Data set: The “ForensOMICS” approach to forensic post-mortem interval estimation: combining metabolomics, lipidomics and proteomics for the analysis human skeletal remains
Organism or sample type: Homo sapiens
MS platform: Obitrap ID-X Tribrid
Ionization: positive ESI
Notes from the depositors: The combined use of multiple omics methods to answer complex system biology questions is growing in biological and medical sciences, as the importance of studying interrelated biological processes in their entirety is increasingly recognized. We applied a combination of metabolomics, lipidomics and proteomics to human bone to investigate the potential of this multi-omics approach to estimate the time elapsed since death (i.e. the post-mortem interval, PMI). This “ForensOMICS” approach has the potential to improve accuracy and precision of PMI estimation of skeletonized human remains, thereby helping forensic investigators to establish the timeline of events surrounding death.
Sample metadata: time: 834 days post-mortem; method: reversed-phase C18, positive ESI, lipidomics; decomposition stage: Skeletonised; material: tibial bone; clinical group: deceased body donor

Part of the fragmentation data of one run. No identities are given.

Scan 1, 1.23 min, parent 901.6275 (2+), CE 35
173.4546 257
173.4637 999
198.2880 104
218.3589 105
225.6169 106
248.2006 130
287.1810 114
311.2110 114
353.8016 131
846.5382 141
886.6375 142
1269.1836 138
1425.7612 131
1619.6180 133

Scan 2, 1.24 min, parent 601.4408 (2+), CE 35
133.0857 433
173.4500 187
173.4567 999
173.4655 771
173.4722 235
173.4817 140
177.1121 145
313.7226 116
416.2590 186
500.9856 117
585.4428 179
862.1521 127
882.5690 146
1036.4777 143

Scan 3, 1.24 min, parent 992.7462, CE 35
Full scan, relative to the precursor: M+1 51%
100.0643 398
111.9835 506
160.9537 562
162.7995 687
177.1123 674
193.9266 745
202.9114 696
266.7062 683
292.0048 746
308.7733 841
485.0934 999
832.8743 903
847.2039 988
880.9082 818

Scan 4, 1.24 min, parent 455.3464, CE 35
89.0424 518
89.0597 999
133.0864 777
171.7978 537
211.8401 517
243.8304 599
247.1487 525
303.6821 639
399.0270 587
435.8395 625

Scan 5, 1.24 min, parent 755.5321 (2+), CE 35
133.0858 234
147.3303 185
147.3413 189
147.3504 247
147.3606 440
147.3705 180
173.4609 999
190.3127 149
503.9132 160
510.3063 142
548.2943 136
623.1543 152
651.4494 140
666.5315 141

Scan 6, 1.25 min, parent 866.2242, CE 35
133.0859 999
167.9102 345
177.1125 610
221.1379 465
238.0732 349
246.1215 418
268.2393 440
283.2739 386
328.7369 404
365.9597 418
400.7895 386
460.9821 427
803.0881 459
840.6169 467

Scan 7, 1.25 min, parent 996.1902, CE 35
106.0407 285
120.0118 382
133.0856 999
228.9072 482
246.7741 439
333.3555 568
386.8332 593
925.9818 539

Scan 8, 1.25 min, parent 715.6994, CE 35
87.0442 321
89.0602 996
133.0866 999
167.0905 320
356.2812 335
384.4225 335

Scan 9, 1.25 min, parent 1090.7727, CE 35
114.9652 650
131.1135 765
138.0998 579
155.1230 652
165.9331 788
165.9431 763
193.0312 792
198.1189 718
200.1016 644
251.9595 800
276.0240 999
292.6843 897
533.8838 957
667.7011 837

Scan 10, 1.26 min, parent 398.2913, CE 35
91.8648 999
164.8806 894
175.0610 820
175.1725 956
296.2943 984

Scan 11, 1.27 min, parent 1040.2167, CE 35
115.9325 298
133.0860 999
134.8904 291
135.9638 336
174.8942 426
204.8611 403
216.8212 397
218.0518 387
219.9593 538
236.7705 510
313.0316 438
418.5056 424
662.8074 496
950.5510 482

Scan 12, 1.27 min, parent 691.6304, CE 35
89.0596 999
133.0861 811
249.0292 234
411.0001 350

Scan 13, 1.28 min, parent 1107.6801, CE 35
106.0816 283
113.1078 263
129.1005 320
131.0700 300
133.0857 999
177.1124 672
235.1812 345
260.9352 436
437.2782 387
491.2555 430
499.7857 451
590.3021 473
1035.5458 464

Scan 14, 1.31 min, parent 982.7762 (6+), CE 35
173.4541 226
173.4635 999
177.1122 276
221.1383 216
234.7156 100
388.6934 98
497.7292 100
533.9093 94
979.5986 120
982.7727 288
1004.6193 119
1009.8092 100
1122.4745 114
1123.1937 122

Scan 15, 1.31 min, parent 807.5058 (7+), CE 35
168.1071 193
173.4575 999
173.4668 416
177.1120 761
221.1380 406
221.6402 199
426.4395 195
459.7978 264
818.1760 253
827.4631 213
982.4454 258
1241.8685 199
1527.6406 197
1921.1617 251

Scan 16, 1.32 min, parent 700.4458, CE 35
87.0446 249
89.0603 999
91.0071 47
102.0681 118
124.0813 62
133.0869 675
136.8951 47
146.0943 85
176.8466 54
177.1137 308
199.1259 70
221.1400 160
319.8797 57
427.0704 49

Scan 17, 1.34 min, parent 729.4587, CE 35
87.0447 325
89.0602 999
101.0679 97
115.8618 120
117.0916 136
127.1161 96
133.0867 550
153.8890 110
177.1135 281
210.9653 104
227.2761 107
237.7460 95
342.0298 109

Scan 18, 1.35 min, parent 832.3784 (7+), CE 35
173.4607 999
177.1118 189
204.4052 73
274.3476 82
402.4695 76
612.8541 87
640.0789 76
651.2166 85
815.6086 222
828.9537 90
832.3775 200
1109.2217 80
1161.8799 91
1881.1500 84

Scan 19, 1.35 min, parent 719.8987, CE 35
87.0446 418
89.0602 999
91.1000 56
102.0681 90
133.0868 543
149.8768 84
162.8969 68
177.1135 261
198.1846 60
221.1395 147
287.1291 57
309.8088 67
542.1688 84

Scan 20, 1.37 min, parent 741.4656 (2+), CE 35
128.5889 65
133.0859 254
163.5636 73
173.4614 999
177.1124 136
183.9735 77
192.5591 76
214.1899 80
235.2857 80
275.9211 84
666.9147 85
738.8747 97
1102.5066 92
1151.9879 88

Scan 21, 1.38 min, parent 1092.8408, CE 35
108.1107 359
133.0858 999
205.0511 624
309.7669 713
479.5589 692
493.1568 622
668.2127 811
714.8610 792
809.1712 719
869.5672 778
1088.5482 753

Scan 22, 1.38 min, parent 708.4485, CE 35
87.0447 421
89.0602 999
133.0867 609
177.1134 442
221.1397 137
227.2012 165
342.7412 128
439.2066 212
495.2719 426
542.2925 157
551.3311 345
607.3944 362
663.4576 283
691.4711 211

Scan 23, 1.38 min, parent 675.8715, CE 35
168.1069 210
173.4556 645
173.4650 999
175.0967 200
177.1121 882
199.1251 325
221.1383 452
243.1514 164
309.1902 267
397.2420 138
461.2500 163
482.7350 144
612.0506 173
672.0879 209

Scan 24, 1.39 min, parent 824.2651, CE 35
89.0596 999
133.0858 900
177.1120 779
196.8474 374
224.7624 393
232.0997 442
266.2324 470
285.7481 444
294.0316 400
343.2010 424
375.7307 494
644.2535 459
722.9551 517
786.6459 458

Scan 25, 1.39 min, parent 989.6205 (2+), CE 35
173.4554 617
173.4650 999
177.1120 233
178.9787 122
261.6128 135
263.3793 120
521.1521 147
705.8560 128
714.3067 145
739.2700 139
1088.4528 137
1554.6621 142
1778.5813 148
1936.8562 155

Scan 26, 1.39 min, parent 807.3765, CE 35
173.4613 999
177.1122 177
195.6944 82
204.7757 67
206.4422 73
221.1380 83
255.2524 81
304.5374 92
333.3082 89
372.8976 77
464.7025 97

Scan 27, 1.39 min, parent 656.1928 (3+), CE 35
168.5432 89
173.4550 343
173.4642 999
174.0279 96
177.1118 335
185.7846 88
221.1385 133
273.8270 116
278.5437 108
325.1012 108
479.5916 109
871.5104 120
1031.7872 131
1188.7294 120

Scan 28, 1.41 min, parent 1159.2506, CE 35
112.9388 518
115.9363 507
126.1323 490
145.8470 589
150.1958 566
212.1613 666
435.9688 893
533.2764 856
691.9639 999
951.1185 799
1135.8453 992

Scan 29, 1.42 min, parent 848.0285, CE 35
89.0595 915
94.0860 322
114.9387 417
133.0857 800
201.1076 662
222.8924 706
312.2828 743
560.1522 999
801.3331 791
820.3572 698

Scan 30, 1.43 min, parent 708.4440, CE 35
87.0446 240
89.0603 999
133.0869 833
177.1134 519
227.2021 246
253.2462 198
495.2689 410
607.3928 390
663.4583 676
691.4703 410

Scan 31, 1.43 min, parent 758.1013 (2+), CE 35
133.0859 164
173.4566 999
173.4661 699
206.6426 86
241.5421 78
283.2646 103
353.8436 97
365.0800 88
489.9995 104
512.7476 97
570.0451 85
1163.6431 112
1192.5475 101
1204.6163 111

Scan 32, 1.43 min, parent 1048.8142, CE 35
173.4590 999
196.6987 59
353.2523 64
389.2257 66
478.3760 66
529.2343 67
542.9847 59
549.1710 58
631.7986 71
722.9717 71
793.5349 72
835.7964 66
946.3546 68
1034.4545 66

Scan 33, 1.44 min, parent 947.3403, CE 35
104.8799 490
104.9848 476
111.8935 601
175.0662 771
191.0291 738
228.9255 710
243.1643 812
303.2275 759
354.1925 813
375.7094 850
550.1238 960
805.5768 999
897.4122 981

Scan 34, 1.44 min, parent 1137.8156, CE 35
133.0814 632
142.9644 729
153.9907 584
155.0245 642
159.1567 705
268.7704 763
489.3729 809
508.8612 867
728.4432 975
1137.8234 999

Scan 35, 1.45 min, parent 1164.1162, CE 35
132.1241 586
137.1151 703
158.0203 837
171.0765 972
212.8511 868
272.2533 758
291.7662 796
303.6847 796
311.8093 840
512.7756 932
645.9796 937
737.4083 920
760.5767 999
1112.5817 927

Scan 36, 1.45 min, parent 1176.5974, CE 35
166.1808 632
171.0766 937
183.1129 729
226.1176 912
244.8707 650
374.1725 688
402.6935 796
421.9887 752
479.9189 725
577.7971 772
663.9009 756
903.1639 999
1144.4692 761
1167.6979 761

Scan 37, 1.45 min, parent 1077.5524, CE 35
107.1181 307
120.1003 384
136.1195 410
155.0810 534
171.0762 712
210.0592 458
525.3828 592
709.0177 544
764.3922 580
1077.5582 999

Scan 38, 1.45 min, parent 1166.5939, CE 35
119.1251 358
121.0060 396
125.1624 382
171.0766 815
198.9644 534
208.9146 479
224.1269 509
562.1689 652
818.9597 605
1038.4637 625
1166.5798 999

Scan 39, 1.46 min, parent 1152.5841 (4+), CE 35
171.0771 61
173.4614 999
221.6604 51
295.9102 51
327.8271 53
339.0879 55
371.3465 53
805.5908 51
1148.8374 60
1152.5842 218
1307.2582 54
1409.8558 69
1600.2559 61
1691.7834 59

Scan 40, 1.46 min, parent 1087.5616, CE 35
143.0816 729
171.0763 782
203.1982 804
238.2052 719
250.2733 699
434.2026 728
440.1984 818
530.6345 750
800.1495 999
1007.2881 889

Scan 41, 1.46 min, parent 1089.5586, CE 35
115.0863 555
171.0763 920
285.1561 977
307.9711 799
442.2932 830
457.7380 928
713.1797 977
719.3015 937
779.9865 999

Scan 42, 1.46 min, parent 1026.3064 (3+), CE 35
173.4610 999
194.9057 45
302.0186 46
485.3217 46
582.9725 56
617.7897 49
633.1183 51
634.4041 51
822.7931 52
887.9949 52
1008.4712 64
1018.9156 59
1295.4803 57
1366.6815 58

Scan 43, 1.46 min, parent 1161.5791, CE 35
112.0364 369
129.1025 432
171.0765 999
223.0137 516
265.0284 646
268.1281 517
336.3264 573
525.8459 584
533.9707 578
640.7947 587
1017.6973 567

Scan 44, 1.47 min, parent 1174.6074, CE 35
114.1527 212
115.0865 256
118.9287 222
120.0807 231
124.9473 244
135.9426 260
143.0815 345
169.1335 319
203.9442 295
207.9864 297
285.2492 353
597.4422 356
715.7097 344
1174.6127 999

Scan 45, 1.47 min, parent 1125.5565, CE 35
115.0867 472
115.1117 364
133.0860 999
143.0813 677
146.9675 401
155.0814 530
160.9136 460
171.0766 748
226.1184 652
642.7906 614
942.9635 729
1055.2146 597
1121.3073 833

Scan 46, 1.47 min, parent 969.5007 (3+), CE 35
173.4569 999
173.4666 495
259.7301 85
282.5513 80
364.9787 75
422.2165 90
442.4100 91
448.4452 115
735.0505 94
789.8146 86
969.5039 251
1138.8193 99
1304.9790 85
1448.2510 88

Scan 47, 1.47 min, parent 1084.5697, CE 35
127.0865 509
128.0899 531
252.7748 653
256.8676 681
259.0718 746
294.7907 679
1084.5707 999

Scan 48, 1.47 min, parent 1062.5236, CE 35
127.0866 521
160.0217 418
171.0766 999
268.0979 446
289.7372 459
302.1025 443
321.8041 458
377.6870 502
413.1852 489
472.9568 494
666.5431 603
702.4499 552
909.4597 543
973.9848 578

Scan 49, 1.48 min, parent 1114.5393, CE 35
108.9316 439
115.0865 634
127.0866 789
139.1266 508
213.2464 710
255.9149 731
315.7697 750
340.2467 692
481.2093 752
678.2823 999

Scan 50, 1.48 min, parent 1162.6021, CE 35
114.9499 394
127.0859 448
155.8043 506
171.0763 999
283.1736 587
314.9184 627
551.2576 684
568.1808 618
576.8116 668
576.8645 603
909.0692 760
1062.5702 629
1135.0017 745

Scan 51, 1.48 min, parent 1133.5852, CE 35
120.0809 932
127.0863 818
155.0818 779
171.0762 974
176.8059 825
213.0511 811
257.9535 762
268.1281 851
295.0741 999
323.8713 781
388.1269 767
393.1207 823
415.1094 960
734.1811 990

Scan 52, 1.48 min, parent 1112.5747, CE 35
109.8660 351
127.0869 517
171.0763 999
183.1127 489
226.1181 512
244.0473 540
397.4198 574
410.1841 644
420.3231 557
542.2730 631
826.3539 650
1021.3189 670

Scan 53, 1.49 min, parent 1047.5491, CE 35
112.0867 345
143.0810 345
154.1226 307
171.0761 999
172.2141 311
189.0809 313
325.7568 367
371.1601 360
400.2769 382
410.2385 375
420.1924 378
598.3228 403
610.3074 367
624.5967 364

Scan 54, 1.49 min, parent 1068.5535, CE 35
113.9371 158
133.0860 243
169.1339 249
181.9291 200
183.1134 280
242.1494 281
282.2789 218
392.0070 245
394.2096 261
506.8687 245
1068.5469 999

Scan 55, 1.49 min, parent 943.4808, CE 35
107.9076 314
132.8675 467
171.0763 999
222.8211 526
226.1188 583
275.9527 766
340.3044 572
382.1676 607
632.1151 608

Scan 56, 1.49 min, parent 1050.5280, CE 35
102.0725 366
111.9546 511
120.0810 483
121.9266 469
129.1023 534
138.1145 480
139.0013 506
143.0816 906
171.0761 769
455.6732 790
583.6156 733
618.7723 680
668.5920 999
902.4251 860

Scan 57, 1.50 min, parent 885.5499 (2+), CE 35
171.0763 286
173.4565 999
173.4661 635
177.1119 487
221.1379 262
278.3128 165
365.3687 157
449.2499 169
498.3246 164
552.2690 160
823.8856 184
922.4524 188
944.2115 172
1279.4656 183

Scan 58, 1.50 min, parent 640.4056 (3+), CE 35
173.4607 999
177.1120 399
221.1379 154
229.6518 105
243.1516 149
251.6649 96
265.1646 187
331.6035 107
623.5082 175
763.7989 101
870.7826 98
872.5448 89
916.5646 88
1631.4808 123

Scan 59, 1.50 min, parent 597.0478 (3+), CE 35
146.0937 96
155.0987 117
173.4614 999
175.0967 116
177.1120 607
197.6833 90
199.1251 139
221.1380 347
265.1650 141
283.1750 117
353.2175 110
684.3021 91
853.2712 102
1193.4565 110

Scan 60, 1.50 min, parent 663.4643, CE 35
132.9326 28
157.1330 28
164.1848 26
201.0224 30
246.7844 26
327.0794 60
383.1425 92
439.2064 107
495.2684 202
551.3320 85
607.3950 108
663.4684 999

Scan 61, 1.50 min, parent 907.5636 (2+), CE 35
147.3395 262
147.3489 337
147.3587 601
147.3684 313
173.4550 506
173.4644 999
177.1122 428
221.1379 301
715.3422 271
748.2196 232
890.4255 324
907.5688 404
948.5378 226
1191.7583 221

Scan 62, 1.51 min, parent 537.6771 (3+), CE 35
155.0992 180
173.4603 959
177.1120 999
199.1252 526
221.1383 769
221.6402 107
229.6508 124
243.1513 227
265.1650 116
283.1754 164
283.2630 147
309.1920 106
353.2168 151
740.4633 140

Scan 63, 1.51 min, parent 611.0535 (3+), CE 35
155.0984 103
173.4606 999
175.0963 139
177.1120 817
199.1251 221
221.1383 369
243.1511 182
251.6648 138
256.1660 104
265.1647 148
283.1754 107
353.2187 181
696.4399 103
805.0685 105

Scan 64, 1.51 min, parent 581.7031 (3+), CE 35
155.0993 137
173.4534 190
173.4624 992
177.1120 999
199.1253 310
207.6388 173
221.1383 652
229.6513 152
243.1515 350
251.6640 152
265.1641 195
309.1910 147
457.7767 132
797.9975 139

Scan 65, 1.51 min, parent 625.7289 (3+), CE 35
156.5361 62
173.4590 999
177.1120 313
192.6208 64
215.9700 69
221.1383 358
252.1905 79
271.5121 70
283.1759 92
348.3381 79
416.6823 70
468.7450 63
600.5436 86
636.7529 74

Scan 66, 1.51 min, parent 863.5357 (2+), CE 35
147.3441 211
147.3542 448
147.3651 439
147.3750 189
155.0814 203
171.0763 180
173.4586 999
177.1120 638
179.4487 170
199.1260 200
221.1383 554
243.1503 182
286.1409 211
705.8820 194

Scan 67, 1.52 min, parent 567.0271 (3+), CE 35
155.0993 95
173.4579 999
173.4674 258
177.1121 894
199.1250 355
221.1383 624
229.6514 177
243.1514 123
265.1647 169
283.1751 143
309.1910 105
353.2173 149
740.4581 126
872.5371 96

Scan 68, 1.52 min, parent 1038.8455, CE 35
115.0862 660
127.0867 713
169.0972 591
171.0764 883
172.0375 524
224.2100 552
226.1182 689
268.1296 999
320.7750 606
414.1976 720
469.2922 645
647.8239 624
781.8927 705
940.9166 849

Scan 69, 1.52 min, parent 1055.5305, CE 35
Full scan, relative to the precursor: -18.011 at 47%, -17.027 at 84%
104.0373 56
109.9902 66
120.0812 77
127.0864 115
155.0813 140
171.0764 193
183.1494 101
242.0083 107
428.9119 114
456.6980 106
556.4974 109
623.2161 103
1055.5292 999

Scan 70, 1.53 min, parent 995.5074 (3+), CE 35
173.4615 999
226.1187 103
242.1491 72
426.2468 478
427.2501 155
568.1299 76
995.5190 876
1262.0039 72
1275.7018 71
1279.1901 80
1279.7019 160
1280.6903 68
1389.6906 84
1515.7340 70

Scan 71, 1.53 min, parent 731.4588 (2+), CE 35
131.0702 90
133.0858 999
173.4546 218
173.4641 661
175.0963 87
177.1120 445
199.1255 84
221.1382 118
221.6395 99
265.1653 73
283.1755 97
547.3320 421
715.5204 264
944.5784 71

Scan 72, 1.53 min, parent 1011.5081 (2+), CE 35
169.1334 69
171.0764 118
173.4636 367
226.1192 83
242.1499 102
268.1284 72
272.7832 68
341.8907 62
376.5317 69
544.7395 65
592.2715 82
659.9797 63
681.8508 68
1011.5110 999

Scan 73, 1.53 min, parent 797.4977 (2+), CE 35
133.0857 999
155.0813 198
169.1336 109
171.0763 185
173.4574 881
173.4669 288
177.1120 510
199.1254 187
221.1384 294
226.1190 139
788.9836 130
1180.7245 160
1224.7521 111
1312.8031 110

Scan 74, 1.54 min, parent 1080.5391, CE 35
127.0864 253
155.0814 200
166.1346 103
171.0765 250
183.8877 106
185.0903 100
268.1305 123
385.7044 114
407.2884 111
452.2137 129
708.8539 120
994.0716 139
1074.2280 140
1080.5405 999

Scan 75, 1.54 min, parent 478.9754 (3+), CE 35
124.0805 126
133.0857 999
173.4578 811
173.4672 222
175.0965 75
177.1121 490
199.1252 250
221.1384 240
243.1525 84
265.1645 101
283.1750 96
547.3319 81
591.3609 102
635.3836 144

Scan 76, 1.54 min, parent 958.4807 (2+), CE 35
155.0811 85
171.0764 183
173.4624 861
183.0763 60
226.1193 107
268.1288 65
426.2484 88
780.8937 65
870.1999 65
941.4835 60
952.1475 85
958.4805 999
1137.0861 69
1559.7623 97

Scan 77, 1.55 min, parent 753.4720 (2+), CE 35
133.0858 999
155.0812 151
169.1332 101
171.0767 112
173.4602 739
177.1121 532
199.1251 162
221.1382 370
243.1515 134
268.1281 99
353.2184 107
744.8849 91
745.4601 122
1181.7328 90

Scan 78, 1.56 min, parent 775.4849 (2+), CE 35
131.0701 106
133.0858 999
155.0811 182
171.0764 194
173.4550 320
173.4646 794
177.1121 369
199.1255 118
221.1382 396
297.5124 96
309.1918 115
424.2213 96
718.9426 103
763.4225 100

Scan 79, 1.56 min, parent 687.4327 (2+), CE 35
127.0863 147
133.0857 999
155.0812 111
173.4557 408
173.4653 452
175.0966 104
177.1120 386
221.1381 256
229.6518 89
309.1920 107
503.3076 150
780.6953 85
966.5336 91
1004.6139 98

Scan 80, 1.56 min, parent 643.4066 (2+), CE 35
127.0865 77
131.0701 92
133.0857 999
134.0892 73
155.0815 79
171.0764 66
173.4619 480
175.0964 109
177.1121 382
199.1251 116
221.1383 253
265.1648 88
459.2804 206
627.4713 101

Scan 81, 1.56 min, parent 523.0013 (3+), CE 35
133.0857 999
147.3567 167
147.3672 82
173.4565 218
173.4661 192
177.1121 491
199.1251 185
221.1381 284
243.1516 126
283.1752 103
309.1905 142
635.3869 97
679.4139 76
916.5730 76

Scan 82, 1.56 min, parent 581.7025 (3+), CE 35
155.0815 106
173.4596 999
177.1121 456
199.1251 200
221.1383 378
353.2187 98
413.6707 85
517.7906 110
518.2914 85
683.0400 82
767.4653 95
781.4329 130
838.4481 156
961.2750 88

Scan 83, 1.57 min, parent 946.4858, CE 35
120.0804 107
127.0864 111
155.0815 236
169.1333 107
171.0765 164
179.8314 107
211.1086 124
226.1188 144
252.1328 139
397.3419 134
518.4581 126
578.9535 171
881.6374 135
946.4836 999

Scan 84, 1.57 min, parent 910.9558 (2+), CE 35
171.0764 109
173.4586 999
194.3850 78
213.5195 75
213.5315 77
242.1505 86
311.1719 79
313.7820 74
329.1498 75
387.1505 76
806.3792 84
1497.6782 79
1668.7942 89
1804.4768 88

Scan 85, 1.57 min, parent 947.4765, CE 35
129.1019 127
135.8606 97
150.9714 117
155.0812 177
165.8044 113
171.0766 157
179.2179 101
268.1291 132
287.8170 116
363.8079 129
442.7872 126
625.3843 111
674.4702 156
947.4849 999

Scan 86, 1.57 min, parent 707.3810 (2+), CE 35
127.0866 242
129.1022 131
155.0816 282
169.1337 126
171.0764 123
173.4552 223
173.4649 400
242.1507 95
254.1505 93
268.1293 87
283.1393 102
690.3634 97
698.3765 81
707.3811 999

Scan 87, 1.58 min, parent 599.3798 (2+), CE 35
129.1022 100
131.0702 139
133.0858 999
155.0818 117
173.4541 208
173.4637 819
177.1121 686
199.1256 254
221.1383 515
226.1190 122
229.6519 140
723.4376 106
855.5200 154
1004.6179 143

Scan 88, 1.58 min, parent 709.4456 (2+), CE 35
127.0865 194
133.0857 855
155.0818 222
171.0763 213
173.4546 238
173.4637 999
177.1122 451
199.1256 251
221.1389 192
226.1180 279
509.3076 160
701.4291 163
715.0796 159
1410.6874 163

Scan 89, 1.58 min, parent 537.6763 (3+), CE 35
147.3348 162
147.3543 410
147.3642 269
147.3745 228
173.4627 999
177.1122 771
199.1256 258
212.1189 153
221.1384 817
229.6511 173
265.1651 170
292.2577 152
554.9434 164
1294.3706 168

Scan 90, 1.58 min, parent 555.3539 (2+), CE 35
127.0863 94
129.1022 175
133.0858 999
155.0990 128
171.0764 124
173.4545 138
173.4635 645
177.1121 540
221.1382 321
226.1189 94
283.1752 147
784.4918 97
872.5386 137
916.4030 92

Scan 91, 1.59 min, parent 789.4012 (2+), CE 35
143.0811 94
155.0818 124
171.0764 146
173.4592 999
226.1188 103
269.1616 86
339.2025 106
396.1895 88
611.8085 100
703.1050 90
771.3860 113
792.7332 98
802.8510 91
1511.5594 95
